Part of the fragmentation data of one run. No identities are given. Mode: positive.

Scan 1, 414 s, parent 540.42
123.11: 46
128.11: 31
132.91: 19
163.07: 22
213.08: 20
283.26: 92
284.26: 46
336.90: 20
340.32: 100
341.32: 39

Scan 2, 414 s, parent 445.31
68.33: 25
134.49: 30
166.10: 30
170.09: 25
241.07: 24
280.91: 30
345.19: 24
443.28: 34
445.27: 35
445.32: 100

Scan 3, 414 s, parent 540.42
102.09: 26
123.12: 20
283.26: 100
284.26: 17
284.28: 14
340.32: 61
341.32: 19
376.36: 12
380.03: 13
540.43: 14

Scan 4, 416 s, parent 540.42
71.35: 51
123.17: 48
137.26: 48
175.99: 45
187.15: 46
242.93: 48
283.26: 100
340.37: 40
389.25: 46
395.51: 50

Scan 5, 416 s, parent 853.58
226.96: 50
249.17: 43
357.89: 48
400.20: 45
471.85: 57
538.83: 52
619.32: 45
851.36: 69
853.59: 93
853.61: 100

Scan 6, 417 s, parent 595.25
152.97: 34
243.91: 34
302.33: 39
311.15: 33
335.23: 34
340.32: 34
382.89: 46
412.22: 36
595.25: 100
595.37: 33

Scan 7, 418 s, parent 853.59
135.00: 33
242.94: 37
335.86: 43
362.92: 34
537.34: 35
611.84: 31
673.71: 37
770.69: 35
799.43: 32
853.58: 100

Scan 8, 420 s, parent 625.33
91.02: 35
99.89: 40
170.97: 45
220.95: 37
242.93: 35
445.20: 40
535.89: 36
621.91: 44
625.34: 100
625.38: 46

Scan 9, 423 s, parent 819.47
165.17: 32
221.05: 49
224.42: 26
321.14: 40
322.15: 40
365.14: 32
421.23: 100
422.24: 60
528.19: 24
740.65: 26

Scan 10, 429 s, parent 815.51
151.04: 16
195.10: 16
303.14: 16
321.12: 14
645.25: 14
658.74: 16
689.12: 16
701.09: 15
729.41: 21
815.51: 100

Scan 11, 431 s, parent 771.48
124.04: 13
158.98: 13
199.09: 15
200.14: 16
226.95: 19
449.32: 12
540.73: 12
613.12: 13
771.33: 12
771.49: 100

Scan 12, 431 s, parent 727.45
90.98: 15
215.10: 15
287.17: 14
345.04: 14
359.20: 14
462.81: 15
478.83: 14
508.32: 19
727.30: 15
727.46: 100

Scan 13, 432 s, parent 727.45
144.04: 10
170.10: 11
216.08: 10
272.08: 10
357.32: 11
416.33: 10
480.92: 9
494.77: 9
725.48: 9
727.47: 100

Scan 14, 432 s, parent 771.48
205.06: 33
226.95: 51
287.14: 39
301.14: 34
329.22: 40
331.18: 44
401.51: 46
436.88: 36
559.76: 41
771.49: 100

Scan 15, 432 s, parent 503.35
100.70: 18
123.01: 19
275.20: 22
309.16: 21
322.87: 19
342.88: 22
365.29: 20
367.20: 22
465.24: 26
503.35: 100

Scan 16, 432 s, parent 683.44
136.01: 12
144.93: 13
199.10: 15
271.14: 13
288.91: 14
293.05: 12
557.35: 16
577.34: 13
597.32: 16
683.44: 100

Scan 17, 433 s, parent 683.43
141.05: 11
171.06: 13
287.19: 12
305.17: 11
342.41: 10
413.31: 10
597.32: 11
598.36: 14
683.44: 100
683.55: 10

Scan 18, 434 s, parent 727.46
100.09: 26
226.97: 26
233.13: 27
287.14: 27
315.18: 25
492.28: 33
641.33: 33
657.00: 32
724.96: 26
727.46: 100

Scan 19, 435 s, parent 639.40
199.09: 16
207.14: 15
262.13: 15
312.89: 18
322.87: 15
379.18: 12
391.19: 12
553.29: 24
554.30: 22
639.41: 100

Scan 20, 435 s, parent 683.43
48.68: 13
93.35: 14
183.66: 15
199.09: 12
215.11: 13
453.28: 11
526.81: 12
598.32: 12
680.46: 15
683.44: 100

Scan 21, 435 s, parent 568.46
60.62: 28
79.27: 28
88.18: 30
129.13: 30
311.30: 52
312.30: 38
368.35: 75
368.42: 33
369.36: 100
565.44: 32

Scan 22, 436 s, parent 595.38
110.58: 9
111.04: 7
142.06: 13
171.07: 7
305.20: 8
332.17: 7
400.19: 8
509.27: 12
510.27: 10
595.38: 100

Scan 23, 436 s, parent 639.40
71.14: 21
213.13: 22
215.10: 25
218.08: 26
347.16: 23
361.24: 23
493.35: 31
553.30: 37
639.41: 100
639.58: 24

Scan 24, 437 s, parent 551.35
141.05: 22
142.07: 25
155.06: 20
188.63: 26
199.09: 19
371.25: 21
467.24: 19
550.97: 22
551.37: 100
551.48: 21

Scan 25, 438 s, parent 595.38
156.08: 13
170.09: 13
171.06: 17
259.11: 18
331.17: 30
509.27: 32
523.31: 15
530.07: 13
547.11: 14
595.38: 100

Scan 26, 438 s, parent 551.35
107.60: 12
142.06: 12
186.09: 13
199.09: 16
349.90: 13
378.06: 12
414.90: 12
425.27: 14
452.19: 14
551.35: 100

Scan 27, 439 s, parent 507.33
62.28: 20
127.04: 21
141.05: 37
175.08: 25
215.92: 20
227.13: 20
259.11: 33
364.83: 21
392.83: 22
507.32: 100

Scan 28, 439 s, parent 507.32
142.06: 13
143.06: 13
155.07: 20
184.10: 15
321.30: 12
374.25: 13
421.21: 25
435.22: 13
505.32: 17
507.33: 100

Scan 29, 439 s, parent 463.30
95.62: 47
111.05: 33
151.15: 44
195.06: 38
265.20: 35
367.69: 36
404.28: 33
460.35: 41
461.31: 34
463.30: 100

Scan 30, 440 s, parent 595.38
127.04: 35
158.97: 51
252.88: 34
263.13: 33
287.05: 36
303.16: 35
308.91: 32
591.89: 32
593.35: 43
595.37: 100

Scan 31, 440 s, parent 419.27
69.76: 16
146.99: 17
159.97: 16
184.87: 16
222.90: 15
234.94: 17
235.14: 15
284.87: 16
419.28: 100
419.33: 21

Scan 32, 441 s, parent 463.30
88.00: 9
127.04: 18
156.08: 17
197.12: 7
215.09: 12
258.88: 8
337.16: 10
377.19: 17
378.20: 12
463.30: 100

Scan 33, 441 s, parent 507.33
112.06: 11
127.04: 12
174.41: 11
243.13: 11
286.98: 13
301.13: 11
381.18: 11
381.21: 13
427.23: 14
507.33: 100

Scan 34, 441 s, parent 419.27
62.53: 10
171.08: 11
222.92: 11
272.16: 11
293.13: 13
359.26: 10
391.57: 10
398.45: 10
419.20: 10
419.27: 100

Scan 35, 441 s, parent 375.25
77.50: 36
210.92: 66
222.90: 37
226.95: 36
272.64: 46
309.85: 40
317.17: 34
319.14: 58
372.89: 48
375.25: 100

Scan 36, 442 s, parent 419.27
73.13: 9
141.05: 9
155.07: 9
170.06: 8
171.07: 8
185.87: 8
191.13: 9
208.93: 8
333.18: 13
419.28: 100

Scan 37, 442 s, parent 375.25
111.07: 13
140.06: 13
165.39: 15
249.11: 11
289.21: 13
306.56: 15
312.23: 13
318.16: 15
373.21: 14
375.25: 100

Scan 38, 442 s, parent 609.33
45.20: 14
158.96: 16
187.13: 12
292.89: 12
295.15: 13
312.88: 13
456.21: 16
563.76: 13
593.39: 13
609.34: 100

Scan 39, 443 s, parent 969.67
158.97: 44
288.91: 100
363.17: 59
557.37: 48
595.34: 45
725.77: 52
773.90: 65
778.86: 42
969.65: 90
969.72: 69

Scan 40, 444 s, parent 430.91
105.00: 78
131.08: 80
137.07: 94
158.96: 69
227.06: 76
230.93: 67
301.18: 88
327.25: 100
428.21: 84
429.33: 78

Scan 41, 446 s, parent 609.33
158.96: 25
205.12: 25
281.10: 26
317.12: 26
366.90: 25
497.34: 25
524.83: 27
606.06: 29
607.37: 31
609.34: 100

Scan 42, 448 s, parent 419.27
70.22: 58
127.05: 40
153.02: 40
158.96: 45
249.17: 38
290.22: 47
326.31: 46
333.18: 39
363.18: 39
419.28: 100

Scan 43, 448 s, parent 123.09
66.33: 56
104.06: 43
106.07: 48
107.07: 100

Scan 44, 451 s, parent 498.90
123.84: 39
158.96: 100
171.60: 43
226.95: 45
254.46: 46
309.23: 43
336.24: 41
433.24: 40
483.37: 41
487.23: 43

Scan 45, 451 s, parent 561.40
76.12: 24
136.97: 24
240.92: 26
262.90: 25
277.18: 28
293.17: 23
295.14: 24
459.26: 22
523.30: 23
561.40: 100

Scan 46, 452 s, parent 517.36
108.95: 19
166.18: 14
222.13: 18
306.25: 18
317.20: 15
364.84: 18
382.84: 16
513.90: 18
517.15: 16
517.37: 100

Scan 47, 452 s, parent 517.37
235.14: 15
265.18: 19
275.19: 15
382.44: 13
397.32: 14
485.28: 16
515.36: 16
515.79: 16
517.30: 16
517.37: 100

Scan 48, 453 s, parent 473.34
132.99: 27
135.01: 31
135.02: 38
242.95: 25
249.20: 27
297.24: 26
347.20: 36
473.27: 31
473.34: 100
473.45: 29

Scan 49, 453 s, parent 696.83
205.19: 42
226.94: 100
227.96: 57
285.85: 46
288.92: 75
329.23: 41
335.19: 55
571.86: 43
653.10: 61
664.44: 45

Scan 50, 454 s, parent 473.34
129.72: 22
135.00: 21
153.14: 20
164.08: 17
174.53: 17
311.26: 23
387.15: 19
392.02: 22
405.19: 19
473.34: 100

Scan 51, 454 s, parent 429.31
82.31: 10
105.29: 11
158.96: 23
159.00: 11
191.49: 12
226.95: 10
272.61: 10
409.24: 10
429.32: 100
429.37: 14

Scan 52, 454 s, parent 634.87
80.07: 30
158.96: 100
163.94: 31
226.95: 37
249.11: 23
288.92: 27
359.21: 25
366.93: 27
429.20: 28
450.86: 27

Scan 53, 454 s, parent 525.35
96.79: 44
107.08: 30
121.10: 44
291.16: 27
311.25: 32
352.86: 30
429.28: 35
446.19: 37
522.28: 29
525.35: 100

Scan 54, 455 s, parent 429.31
90.98: 16
122.94: 16
158.97: 37
197.13: 16
254.61: 17
299.15: 22
362.83: 23
429.25: 16
429.32: 100
429.40: 24

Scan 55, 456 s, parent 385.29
120.40: 17
121.08: 26
123.04: 32
126.68: 22
260.21: 24
277.16: 16
287.77: 32
342.19: 8
385.29: 100
385.33: 19

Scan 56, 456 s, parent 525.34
184.90: 28
225.52: 35
278.87: 37
430.27: 31
467.31: 24
479.34: 24
482.37: 27
489.84: 26
494.30: 24
525.35: 100

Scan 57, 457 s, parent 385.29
54.78: 21
93.62: 17
121.20: 21
244.83: 19
349.74: 21
385.28: 100
385.43: 10

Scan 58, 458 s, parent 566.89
158.96: 53
170.05: 30
226.95: 100
342.86: 28
371.24: 31
385.20: 31
432.84: 33
434.81: 36
443.22: 29
532.84: 30

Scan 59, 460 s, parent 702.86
158.96: 100
190.20: 36
221.58: 43
226.95: 75
292.93: 43
358.90: 42
362.93: 40
399.23: 36
403.22: 37
463.38: 37

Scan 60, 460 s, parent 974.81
226.95: 100
362.90: 72
366.91: 49
377.81: 62
388.86: 64
403.30: 49
430.91: 48
455.07: 51
782.38: 49
789.32: 53

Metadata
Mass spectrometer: maXis
Run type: blank
Title: ICBG Stuffs Upload
